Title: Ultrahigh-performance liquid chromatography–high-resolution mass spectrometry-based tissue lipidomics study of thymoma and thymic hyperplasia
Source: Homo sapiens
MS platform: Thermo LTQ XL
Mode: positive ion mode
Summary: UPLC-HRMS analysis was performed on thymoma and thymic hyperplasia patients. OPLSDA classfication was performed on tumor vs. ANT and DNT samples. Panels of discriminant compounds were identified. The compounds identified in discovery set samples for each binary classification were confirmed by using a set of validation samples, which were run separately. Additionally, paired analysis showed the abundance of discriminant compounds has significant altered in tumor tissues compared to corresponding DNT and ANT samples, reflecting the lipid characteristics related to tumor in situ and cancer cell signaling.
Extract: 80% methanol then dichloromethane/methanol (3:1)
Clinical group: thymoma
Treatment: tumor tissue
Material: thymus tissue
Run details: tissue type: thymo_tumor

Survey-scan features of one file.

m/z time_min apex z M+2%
759.891 6.68 2.5e4 - -
761.100 6.68 2.2e4 - -
198.086 6.68 2.1e4 - -
241.603 6.68 2.1e4 - -
189.645 6.69 1.5e5 2 -
758.297 6.69 5.4e4 2 -
758.990 6.69 4.5e4 - -
200.027 6.69 4.4e4 - -
759.009 6.69 4.4e4 1 103
429.514 6.69 4.2e4 - -
758.239 6.69 4.2e4 1 -
759.114 6.69 4.1e4 3 -
759.754 6.69 4.0e4 1 -
760.698 6.69 3.9e4 - -
759.769 6.69 3.8e4 - -
758.126 6.69 3.7e4 - -
758.195 6.69 3.5e4 - -
759.024 6.69 3.5e4 3 -
759.148 6.69 3.5e4 - -
761.306 6.69 2.8e4 - -
764.675 6.69 2.6e4 - -
756.557 6.69 2.6e4 - -
1156.827 6.69 2.2e4 - -
758.037 6.69 2.0e4 - -
524.648 6.69 1.8e4 - -
283.839 6.69 1.6e4 - -
758.712 6.71 1.3e5 1 -
758.441 6.71 1.2e5 1 25
758.427 6.71 1.1e5 3 -
758.336 6.71 6.7e4 2 -
759.356 6.71 3.9e4 3 -
758.178 6.71 3.0e4 - -
759.816 6.71 3.0e4 - -
171.352 6.71 2.5e4 - -
760.909 6.71 2.1e4 - -
760.955 6.71 1.7e4 3 -
758.455 6.72 1.1e5 - -
758.307 6.72 6.6e4 2 -
759.785 6.72 5.1e4 - -
758.968 6.72 3.6e4 3 -
758.948 6.72 3.6e4 3 -
758.154 6.72 3.0e4 1 -
759.182 6.72 3.0e4 - -
758.221 6.72 3.0e4 1 -
758.250 6.72 2.3e4 - -
757.943 6.72 1.5e4 - -
759.499 6.73 9.4e4 1 -
758.378 6.73 7.7e4 3 -
758.762 6.73 7.2e4 1 -
758.880 6.73 5.5e4 2 -
758.927 6.73 4.2e4 2 -
758.204 6.73 2.9e4 - -
283.742 6.75 1.2e5 - -
800.114 6.75 3.9e4 - -
760.352 6.75 2.5e4 - -
791.051 6.75 2.4e4 - -
760.820 6.75 2.2e4 - -
283.450 6.75 1.6e4 - -
171.464 6.76 1.2e5 - -
198.168 6.76 9.9e4 - -
784.738 6.76 6.9e4 - -
759.102 6.76 3.3e4 3 -
783.551 6.76 3.1e4 - -
192.984 6.76 2.4e4 - -
315.567 6.76 2.2e4 - -
725.533 6.76 2.1e4 - -
198.248 6.76 2.0e4 - -
784.684 6.78 9.4e4 - -
784.699 6.78 7.9e4 1 -
784.715 6.78 6.0e4 - -
784.435 6.78 5.9e4 - -
192.856 6.78 5.1e4 - -
785.462 6.78 3.7e4 - -
783.072 6.78 3.6e4 - -
784.815 6.78 2.7e4 - -
618.507 6.78 2.5e4 - -
786.534 6.78 2.5e4 - -
241.606 6.78 2.3e4 - -
784.231 6.78 2.1e4 - -
784.476 6.79 9.8e4 1 -
784.495 6.79 6.3e4 - -
784.271 6.79 3.1e4 - -
760.525 6.79 2.8e4 - -
736.586 6.79 2.4e4 - -
171.575 6.79 2.3e4 - -
784.879 6.79 2.3e4 - -
820.583 6.79 1.7e4 - -
785.640 6.81 9.6e4 1 -
787.610 6.81 8.3e4 - -
786.615 6.81 8.2e4 - -
785.473 6.81 5.2e4 - -
784.904 6.81 3.5e4 - -
760.643 6.81 3.0e4 - -
758.315 6.81 2.8e4 - -
760.464 6.81 2.7e4 - -
785.775 6.81 2.0e4 - -
786.824 6.81 1.8e4 - -
196.399 6.82 4.5e4 - -
784.384 6.82 4.3e4 3 -
784.833 6.82 3.3e4 - -
192.978 6.82 2.8e4 - -
782.640 6.82 2.7e4 - -
196.274 6.82 2.6e4 - -
765.524 6.82 2.4e4 - -
784.888 6.82 2.1e4 - -
196.149 6.84 9.1e4 2 -
785.504 6.84 7.1e4 - -
785.455 6.84 4.0e4 - -
784.360 6.84 3.3e4 2 -
784.375 6.84 3.3e4 - -
174.243 6.84 3.1e4 - -
690.507 6.84 2.6e4 - -
759.729 6.84 1.9e4 - -
785.752 6.84 1.6e4 - -
784.486 6.85 9.5e4 1 -
429.519 6.85 4.5e4 - -
822.539 6.85 3.4e4 - -
784.293 6.85 2.6e4 - -
758.944 6.85 1.6e4 - -
782.547 6.86 7.5e4 - -
808.622 6.86 5.4e4 1 -
783.607 6.86 4.2e4 - -
784.332 6.86 3.5e4 - -
784.314 6.86 3.0e4 2 -
785.405 6.86 3.0e4 - -
782.624 6.86 2.3e4 - -
732.583 6.86 2.2e4 - -
722.513 6.86 2.0e4 - -
785.539 6.88 8.8e4 1 -
808.610 6.88 5.4e4 1 -
782.611 6.88 5.0e4 1 -
808.549 6.88 4.6e4 1 -
760.543 6.88 4.2e4 - -
784.344 6.88 3.2e4 - -
703.548 6.88 2.5e4 - -
705.625 6.88 2.4e4 - -
705.561 6.88 2.1e4 - -
791.537 6.88 2.0e4 - -
732.524 6.88 1.9e4 - -
807.569 6.89 7.6e4 - -
785.727 6.89 3.1e4 - -
783.539 6.89 3.1e4 - -
790.571 6.91 9.9e4 - -
200.031 6.91 6.8e4 - -
756.557 6.91 2.8e4 - -
151.061 6.91 2.7e4 - -
200.025 6.91 2.2e4 - -
763.584 6.91 1.7e4 - -
283.839 6.91 1.6e4 - -
706.611 6.92 2.7e4 - -
785.714 6.92 2.7e4 - -
786.524 6.92 2.0e4 - -
821.613 6.92 1.7e4 - -
768.590 6.94 2.3e4 - -
760.522 6.94 2.2e4 - -
744.553 6.94 1.8e4 - -
758.815 6.95 2.1e4 - -
759.416 6.97 1.9e4 3 -
782.503 6.97 1.8e4 - -
690.543 6.98 1.2e5 1 -
796.583 6.98 6.7e4 - -
758.845 6.98 2.6e4 - -
100.623 7.00 1.4e5 - -
810.562 7.00 5.8e4 - -
887.561 7.00 5.2e4 1 -
758.767 7.00 3.9e4 - -
627.534 7.00 3.7e4 1 -
524.502 7.00 2.7e4 1 -
758.293 7.00 2.5e4 - -
759.393 7.00 1.9e4 - -
767.514 7.00 1.6e4 - -
930.604 7.01 3.4e4 - -
200.040 7.01 2.2e4 - -
680.480 7.01 1.8e4 - -
766.592 7.02 4.0e4 - -
758.874 7.02 2.7e4 - -
625.490 7.02 1.7e4 - -
1142.911 7.02 1.5e4 - -
200.037 7.04 5.3e4 - -
758.359 7.04 3.2e4 2 -
811.566 7.04 3.1e4 - -
742.575 7.04 2.1e4 - -
170.066 7.04 2.0e4 - -
758.494 7.05 1.0e5 1 -
759.623 7.05 7.8e4 1 -
759.652 7.05 4.6e4 - -
766.515 7.05 3.5e4 - -
758.282 7.05 2.9e4 2 -
759.468 7.05 2.8e4 - -
759.422 7.05 2.7e4 - -
704.595 7.05 2.2e4 - -
198.165 7.07 9.2e4 - -
904.560 7.07 4.2e4 - -
904.632 7.07 4.0e4 - -
200.034 7.08 6.7e4 - -
758.827 7.08 2.9e4 - -
759.741 7.08 2.7e4 - -
758.834 7.08 2.4e4 - -
758.893 7.08 2.2e4 - -
761.001 7.08 1.9e4 - -
